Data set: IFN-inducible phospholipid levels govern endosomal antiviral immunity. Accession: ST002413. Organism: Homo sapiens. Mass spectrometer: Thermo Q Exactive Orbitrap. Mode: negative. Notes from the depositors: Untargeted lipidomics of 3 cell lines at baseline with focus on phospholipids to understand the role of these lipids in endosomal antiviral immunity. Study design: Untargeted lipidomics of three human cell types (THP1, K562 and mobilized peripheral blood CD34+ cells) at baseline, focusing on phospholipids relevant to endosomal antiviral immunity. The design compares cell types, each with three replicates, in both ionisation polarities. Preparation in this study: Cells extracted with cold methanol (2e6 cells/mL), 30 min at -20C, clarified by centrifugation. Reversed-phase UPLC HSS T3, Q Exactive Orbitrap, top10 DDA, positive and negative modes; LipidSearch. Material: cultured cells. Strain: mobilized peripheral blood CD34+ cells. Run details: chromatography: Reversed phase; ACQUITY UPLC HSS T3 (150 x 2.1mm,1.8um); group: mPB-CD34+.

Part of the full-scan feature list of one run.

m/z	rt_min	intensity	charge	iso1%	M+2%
270.861	15.42	3.4e5	-	-	-
269.862	15.42	3.3e5	-	-	-
266.863	15.42	2.8e5	-	-	-
274.864	15.42	1.9e5	-	-	-
268.861	15.42	1.9e5	-	-	-
271.863	15.42	1.8e5	-	-	-
350.840	15.42	1.4e5	1	10	36
348.839	15.42	1.0e5	-	-	-
347.840	15.42	8.7e4	-	-	-
318.850	15.42	8.7e4	-	-	-
344.841	15.42	7.4e4	1	10	76
316.849	15.42	7.2e4	-	-	-
241.871	15.42	6.8e4	-	-	-
315.850	15.42	6.3e4	-	-	-
349.840	15.42	5.7e4	-	-	-
312.851	15.42	5.6e4	1	13	76
244.870	15.42	5.1e4	-	-	-
235.873	15.42	4.9e4	1	23	-
179.857	15.42	4.1e4	-	-	-
317.850	15.42	3.8e4	-	-	-
162.893	15.44	4.9e5	-	-	-
160.892	15.44	3.1e5	-	-	-
159.894	15.44	3.1e5	-	-	-
156.894	15.44	2.9e5	-	-	-
180.859	15.44	2.0e5	-	-	-
161.894	15.44	1.9e5	-	-	-
158.893	15.44	1.8e5	-	-	-
174.861	15.44	1.3e5	-	-	-
177.860	15.44	1.3e5	-	-	-
178.859	15.44	1.2e5	-	-	-
212.850	15.44	9.5e4	-	-	-
176.859	15.44	9.4e4	-	-	-
182.862	15.44	8.5e4	-	-	-
198.905	15.44	8.0e4	-	-	-
179.860	15.44	7.7e4	-	-	-
182.857	15.44	6.3e4	-	-	-
209.850	15.44	6.2e4	-	-	-
210.849	15.44	6.1e4	-	-	-
206.906	15.44	5.6e4	-	-	-
203.905	15.44	5.3e4	-	-	-
206.851	15.44	5.3e4	-	-	-
208.849	15.44	4.5e4	-	-	-
180.856	15.44	4.1e4	-	-	-
214.852	15.44	3.9e4	-	-	-
164.895	15.47	1.9e5	-	-	-
204.904	15.47	1.4e5	-	-	-
202.904	15.47	9.3e4	-	-	-
200.904	15.47	5.3e4	-	-	-
201.905	15.49	8.6e4	-	-	-
282.959	15.49	5.5e4	-	-	-
178.973	15.49	4.6e4	-	-	-
338.990	15.51	1.0e5	1	7	-
190.888	15.51	5.2e4	-	-	-
264.953	15.54	4.9e4	-	-	-
